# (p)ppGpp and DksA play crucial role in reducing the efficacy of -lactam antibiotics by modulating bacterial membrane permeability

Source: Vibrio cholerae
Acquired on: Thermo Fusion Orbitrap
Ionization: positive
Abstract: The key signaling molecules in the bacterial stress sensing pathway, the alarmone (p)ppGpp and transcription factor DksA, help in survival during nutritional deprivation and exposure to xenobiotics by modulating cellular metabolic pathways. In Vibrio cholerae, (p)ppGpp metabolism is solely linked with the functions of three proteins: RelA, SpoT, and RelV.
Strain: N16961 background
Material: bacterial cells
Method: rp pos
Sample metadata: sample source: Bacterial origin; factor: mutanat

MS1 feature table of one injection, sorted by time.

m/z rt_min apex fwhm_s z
287.201 10.56 2.8e4 16 -
425.362 10.56 7.9e3 30 -
553.390 10.59 2.9e4 12 -
372.347 10.59 2.8e4 5 -
319.224 10.59 2.2e4 11 -
559.517 10.59 1.4e4 25 -
695.353 10.59 1.1e4 20 -
685.711 10.59 1.1e4 20 -
690.732 10.59 1.0e4 18 -
120.981 10.59 9.0e3 39 -
467.277 10.59 8.2e3 21 -
617.512 10.59 8.1e3 18 -
558.463 10.62 2.4e4 9 -
704.457 10.62 1.9e4 23 2
998.649 10.62 1.8e4 21 -
472.397 10.62 1.7e4 11 -
330.210 10.62 1.6e4 11 -
69.070 10.62 1.5e4 270 -
707.506 10.62 1.2e4 11 1
505.254 10.65 2.7e4 9 -
465.261 10.65 2.6e4 9 -
415.183 10.65 2.2e4 12 -
353.266 10.65 8.9e3 14 -
433.155 10.65 8.8e3 7 -
399.205 10.65 7.8e3 7 -
144.138 10.65 6.2e3 16 -
285.191 10.65 6.0e3 9 -
377.197 10.68 2.3e4 7 -
312.326 10.68 2.1e4 9 -
253.216 10.68 2.1e4 9 -
514.651 10.68 1.7e4 5 -
401.167 10.68 1.5e4 11 -
205.195 10.68 1.3e4 32 -
693.455 10.68 1.3e4 9 -
824.522 10.68 1.2e4 57 1
417.216 10.68 9.4e3 7 -
690.280 10.68 8.6e3 21 -
684.563 10.68 7.0e3 7 -
329.173 10.71 3.0e4 9 -
228.196 10.71 2.4e4 11 -
353.241 10.71 9.9e3 18 -
700.985 10.71 9.0e3 14 -
675.475 10.74 1.7e4 16 2
702.448 10.74 7.7e3 14 -
724.977 10.74 7.7e3 25 -
825.561 10.74 7.2e3 12 -
105.040 10.74 7.2e3 9 -
421.223 10.77 2.8e4 7 -
275.201 10.77 2.1e4 9 -
687.979 10.77 1.9e4 12 1
323.219 10.77 1.8e4 9 -
664.277 10.77 1.4e4 16 -
703.451 10.80 1.9e4 16 2
697.477 10.80 1.4e4 28 -
707.968 10.80 1.4e4 12 2
652.662 10.80 1.1e4 28 -
343.734 10.80 9.4e3 16 -
707.464 10.80 8.0e3 7 -
596.510 10.80 7.9e3 7 -
759.574 10.80 7.7e3 18 -
130.159 10.80 7.6e3 11 -
748.442 10.80 7.3e3 12 -
140.952 10.80 7.3e3 11 -
371.709 10.83 2.4e4 16 2
764.417 10.83 1.6e4 23 1
668.657 10.83 9.2e3 27 -
531.351 10.83 8.8e3 14 -
664.711 10.83 8.3e3 11 -
710.990 10.83 6.9e3 12 -
465.249 10.86 2.9e4 7 -
350.267 10.86 2.2e4 7 -
504.321 10.86 1.7e4 7 -
352.739 10.86 1.5e4 25 -
513.413 10.86 9.5e3 7 -
771.488 10.89 2.8e4 7 -
529.373 10.89 2.7e4 7 -
617.426 10.89 2.4e4 7 -
485.347 10.89 1.9e4 9 -
441.321 10.89 1.9e4 7 -
399.272 10.89 9.8e3 11 -
89.060 10.89 7.8e3 25 -
723.508 10.92 2.9e4 12 -
573.400 10.92 2.4e4 7 -
443.298 10.92 1.1e4 11 -
351.251 10.92 9.9e3 12 -
721.832 10.92 8.3e3 18 -
619.310 10.95 1.6e4 7 -
551.504 10.95 1.3e4 25 -
281.048 10.95 1.2e4 112 -
120.981 10.95 1.1e4 28 -
785.464 10.95 1.0e4 18 -
707.491 10.95 8.0e3 12 -
589.519 10.95 7.8e3 16 -
951.642 10.95 7.4e3 20 -
429.198 10.98 2.7e4 12 -
752.520 10.98 2.6e4 18 -
771.514 10.98 2.5e4 27 -
445.171 10.98 2.5e4 12 -
365.739 10.98 2.1e4 18 2
766.559 10.98 2.0e4 18 1
758.569 10.98 1.5e4 23 -
245.051 10.98 1.5e4 151 -
384.746 10.98 1.4e4 11 -
593.514 10.98 1.2e4 51 -
732.519 10.98 1.2e4 9 -
735.191 10.98 1.1e4 30 -
443.177 10.98 1.0e4 9 -
758.221 10.98 9.3e3 66 -
186.004 11.01 3.0e4 11 -
385.725 11.01 2.5e4 14 2
281.248 11.01 2.2e4 11 -
168.980 11.01 2.1e4 96 -
344.225 11.01 1.8e4 12 -
737.501 11.01 1.8e4 9 -
339.289 11.01 1.4e4 59 -
736.842 11.01 1.4e4 21 3
712.512 11.01 1.4e4 7 -
527.659 11.01 1.4e4 9 -
722.167 11.01 1.3e4 25 -
413.221 11.01 9.9e3 9 -
606.377 11.01 9.6e3 7 -
445.247 11.01 8.7e3 7 -
522.460 11.01 8.5e3 18 -
987.141 11.01 8.5e3 18 -
882.569 11.01 7.2e3 9 -
567.499 11.04 2.3e4 18 -
627.468 11.04 2.1e4 7 -
372.293 11.04 1.7e4 25 -
447.171 11.04 1.0e4 7 -
431.231 11.04 1.0e4 7 -
750.536 11.04 9.3e3 27 -
678.471 11.07 2.0e4 20 -
397.172 11.07 1.3e4 14 -
382.441 11.07 1.2e4 11 -
753.523 11.07 8.8e3 16 -
677.582 11.07 7.6e3 12 -
271.206 11.07 7.5e3 18 -
556.494 11.07 6.5e3 9 -
653.582 11.10 1.5e4 20 -
451.426 11.10 1.4e4 7 -
321.315 11.10 1.4e4 7 -
560.471 11.10 1.2e4 43 -
104.963 11.10 7.3e3 12 -
422.295 11.13 1.3e4 7 -
723.490 11.13 1.2e4 14 -
604.442 11.13 7.1e3 7 -
155.107 11.13 6.7e3 12 -
336.311 11.16 3.0e4 11 -
730.475 11.16 1.1e4 20 1
700.484 11.16 6.9e3 9 -
247.206 11.19 2.9e4 7 -
734.532 11.19 1.4e4 11 -
654.585 11.19 7.1e3 12 -
315.232 11.19 5.9e3 9 -
710.984 11.22 2.5e4 18 -
337.707 11.22 2.4e4 21 2
708.473 11.22 1.9e4 27 2
718.968 11.22 1.4e4 20 -
495.441 11.22 1.1e4 20 -
366.727 11.22 9.2e3 25 -
994.672 11.22 7.1e3 9 -
791.434 11.22 6.6e3 14 -
135.117 11.22 6.6e3 18 -
312.326 11.25 2.2e4 12 -
682.457 11.25 1.7e4 18 2
283.203 11.25 1.6e4 7 -
172.751 11.25 1.0e4 14 -
965.655 11.25 9.2e3 12 -
763.594 11.25 8.2e3 18 -
326.342 11.25 7.8e3 7 -
674.469 11.25 6.9e3 11 -
597.521 11.28 2.9e4 11 -
716.964 11.28 8.2e3 14 -
695.355 11.31 2.9e4 21 -
628.462 11.31 2.1e4 7 -
686.702 11.31 2.0e4 12 -
496.385 11.34 2.9e4 5 -
707.491 11.34 2.6e4 9 -
355.282 11.34 2.5e4 9 -
641.483 11.34 2.2e4 11 1
751.518 11.34 2.0e4 12 -
545.366 11.34 1.9e4 9 -
357.740 11.34 1.6e4 27 -
790.431 11.34 1.3e4 25 -
851.576 11.34 1.0e4 18 -
403.738 11.34 9.8e3 20 -
179.070 11.37 2.7e4 12 -
507.270 11.37 2.2e4 9 -
299.201 11.37 1.8e4 9 -
357.745 11.37 1.4e4 21 -
749.516 11.37 1.2e4 21 -
350.327 11.37 1.1e4 9 -
685.509 11.37 1.1e4 9 -
758.481 11.37 9.2e3 21 -
223.064 11.37 8.0e3 11 -
459.186 11.37 7.5e3 9 -
356.316 11.40 2.6e4 9 -
410.472 11.40 2.5e4 9 -
732.516 11.40 2.1e4 16 1
285.221 11.40 1.3e4 37 -
588.501 11.40 1.2e4 39 -
539.401 11.40 1.1e4 53 -
508.582 11.40 1.1e4 34 -
368.425 11.42 2.9e4 20 -
358.241 11.42 1.4e4 21 -
472.835 11.42 1.3e4 25 -
351.251 11.42 1.0e4 9 -
582.509 11.45 1.5e4 39 -
774.458 11.45 1.3e4 27 1
587.465 11.45 1.3e4 51 -
602.482 11.45 8.3e3 27 -
728.522 11.45 7.8e3 7 -
994.672 11.45 7.0e3 16 -
385.179 11.48 2.4e4 20 -
168.980 11.48 2.1e4 82 -
537.878 11.48 1.8e4 7 -
715.001 11.48 1.8e4 25 -
723.994 11.48 1.6e4 30 -
676.482 11.48 1.5e4 32 -
443.214 11.48 1.4e4 16 -
730.474 11.48 1.3e4 18 2
535.400 11.48 1.0e4 7 -
722.167 11.48 9.7e3 28 -
449.360 11.48 8.1e3 14 -
130.159 11.48 7.5e3 14 -
725.479 11.51 2.2e4 35 -
732.556 11.51 1.9e4 21 1
411.188 11.51 1.8e4 12 -
493.852 11.51 1.7e4 7 -
734.470 11.51 1.2e4 59 -
674.484 11.51 1.2e4 12 -
429.198 11.51 1.1e4 39 -
882.570 11.51 1.1e4 18 -
493.293 11.54 2.5e4 9 -
766.560 11.54 2.0e4 30 1
102.100 11.54 1.4e4 78 -
589.519 11.54 1.1e4 25 -
427.303 11.54 1.0e4 9 -
154.965 11.54 9.3e3 37 -
136.954 11.54 8.0e3 55 -
996.664 11.54 7.3e3 18 -
319.033 11.54 6.9e3 11 -
723.508 11.57 2.7e4 32 -
275.237 11.57 2.3e4 25 -
696.489 11.57 2.2e4 32 -
774.528 11.57 1.8e4 25 1
533.285 11.57 1.7e4 9 -
699.595 11.57 1.3e4 92 -
344.262 11.57 1.3e4 23 -
615.496 11.60 2.9e4 26 -
749.535 11.60 2.5e4 30 1
702.507 11.60 1.5e4 21 -
565.567 11.60 1.5e4 28 1
772.585 11.60 1.1e4 43 -
729.997 11.60 9.0e3 19 2
524.604 11.60 8.8e3 30 -
228.196 11.60 6.5e3 28 -
674.475 11.63 2.4e4 16 -
743.983 11.63 1.7e4 16 1
416.746 11.63 1.6e4 25 -
662.477 11.63 1.6e4 30 -
716.758 11.63 1.3e4 21 -
716.282 11.63 1.1e4 14 -
695.463 11.63 9.7e3 30 -
259.066 11.63 9.6e3 119 -
612.557 11.63 7.4e3 12 -
399.347 11.66 1.7e4 18 -
382.332 11.66 1.6e4 10 -
75.044 11.66 1.4e4 116 -
751.496 11.66 1.3e4 23 2
370.748 11.66 1.2e4 25 -
551.504 11.66 1.1e4 30 -
233.115 11.66 1.0e4 41 -
477.293 11.66 9.7e3 9 -
163.039 11.66 7.8e3 7 -
783.514 11.66 7.3e3 18 -
130.964 11.66 7.2e3 19 -
348.311 11.69 2.4e4 7 -
552.353 11.69 2.1e4 9 -
475.237 11.69 1.8e4 9 -
415.237 11.69 1.7e4 7 -
429.240 11.69 1.7e4 7 -
421.329 11.69 1.2e4 12 -
494.319 11.69 9.5e3 9 -
617.513 11.69 9.3e3 16 -
656.426 11.69 8.5e3 9 -
287.237 11.72 1.9e4 10 -
721.647 11.72 1.7e4 18 -
741.524 11.72 1.7e4 28 -
677.481 11.72 1.4e4 9 -
553.369 11.72 1.3e4 57 -
775.421 11.72 1.2e4 25 -
336.699 11.72 1.2e4 10 -
680.480 11.72 1.1e4 16 -
663.479 11.72 9.7e3 18 -
721.547 11.72 9.6e3 19 -
675.478 11.72 9.1e3 12 -
816.448 11.72 9.0e3 26 -
417.247 11.72 8.2e3 16 -
685.435 11.72 8.0e3 18 -
723.491 11.75 2.8e4 30 -
628.500 11.75 2.8e4 11 -
485.843 11.75 2.4e4 25 2
663.454 11.75 2.1e4 23 1
633.455 11.75 2.0e4 9 -
379.735 11.75 1.8e4 27 2
672.526 11.75 1.8e4 9 -
784.497 11.75 1.4e4 27 -
750.993 11.75 1.4e4 19 -
388.342 11.75 1.1e4 19 -
493.281 11.75 1.0e4 7 -
379.282 11.75 9.7e3 14 -
779.438 11.75 8.8e3 21 -
721.981 11.75 8.6e3 16 -
754.479 11.78 2.9e4 25 1
479.394 11.78 2.7e4 11 -
724.977 11.78 2.5e4 32 1
408.368 11.78 2.4e4 11 -
678.470 11.78 2.4e4 18 1
391.342 11.78 2.0e4 9 -
523.421 11.78 2.0e4 9 -
805.454 11.78 1.8e4 21 1
567.447 11.78 1.5e4 12 -
736.978 11.78 1.2e4 18 2
325.271 11.78 9.6e3 12 -
824.442 11.78 9.4e3 18 -
822.457 11.78 8.2e3 14 -
202.033 11.78 7.5e3 34 -
577.510 11.78 6.9e3 16 -
790.447 11.81 2.5e4 19 1
435.368 11.81 2.3e4 9 -
369.298 11.81 2.3e4 9 -
386.226 11.81 2.1e4 28 -
733.432 11.81 1.8e4 23 1
647.465 11.81 1.6e4 34 -
365.105 11.81 6.1e3 9 -
233.077 11.81 5.5e3 21 -
785.463 11.84 3.0e4 21 1
349.181 11.84 9.1e3 32 -
379.750 11.84 8.6e3 18 -
372.728 11.84 6.8e3 14 -
419.715 11.87 2.1e4 16 -
130.965 11.87 1.7e4 18 -
422.204 11.87 1.5e4 23 -
401.167 11.87 9.4e3 12 -
812.428 11.87 7.5e3 12 -
152.969 11.90 2.1e4 165 -
234.097 11.90 1.3e4 62 -
103.007 11.90 1.3e4 23 -
415.183 11.90 1.3e4 26 -
88.953 11.90 1.0e4 27 -
335.165 11.90 1.0e4 39 -
257.136 11.90 9.2e3 67 -
81.017 11.90 7.9e3 34 -
341.266 11.90 7.9e3 53 -
763.449 11.90 7.0e3 11 -
214.113 11.90 5.8e3 16 -
765.465 11.93 2.6e4 21 1
478.368 11.93 2.5e4 14 1
121.016 11.93 1.3e4 60 -
105.040 11.93 1.2e4 64 -
317.127 11.93 1.1e4 30 -
301.133 11.93 1.0e4 32 -
199.094 11.93 9.0e3 46 -
175.985 11.93 8.7e3 85 -
269.210 11.93 8.6e3 23 -
827.437 11.93 8.4e3 14 -
217.038 11.93 7.8e3 30 -
839.448 11.93 7.5e3 7 -
371.163 11.93 7.4e3 16 -
163.039 11.93 7.2e3 73 -
197.115 11.93 6.3e3 41 -
207.063 11.93 6.1e3 27 -
255.059 11.96 2.7e4 36 -
70.981 11.96 2.5e4 41 -
817.466 11.96 1.8e4 23 1
345.195 11.96 1.7e4 44 -
151.045 11.96 1.6e4 51 -
71.952 11.96 1.5e4 34 -
167.023 11.96 1.5e4 44 -
277.096 11.96 1.3e4 35 -
219.054 11.96 1.1e4 30 -
524.371 11.96 1.1e4 34 -
167.107 11.96 1.0e4 50 -
357.147 11.96 1.0e4 20 -
313.199 11.96 8.8e3 105 -
371.174 11.96 8.2e3 35 -
393.286 11.96 8.1e3 32 -
181.002 11.96 8.0e3 43 -
175.036 11.96 7.9e3 34 -
246.944 11.96 7.4e3 28 -
845.464 11.96 7.3e3 12 -
183.100 11.96 6.7e3 21 -
216.129 11.96 6.3e3 57 -
173.079 11.96 6.1e3 69 -
232.928 11.96 5.3e3 18 -
120.979 11.99 2.6e4 41 -
160.960 11.99 1.7e4 34 -
180.984 11.99 1.6e4 30 -
143.997 11.99 1.4e4 34 -
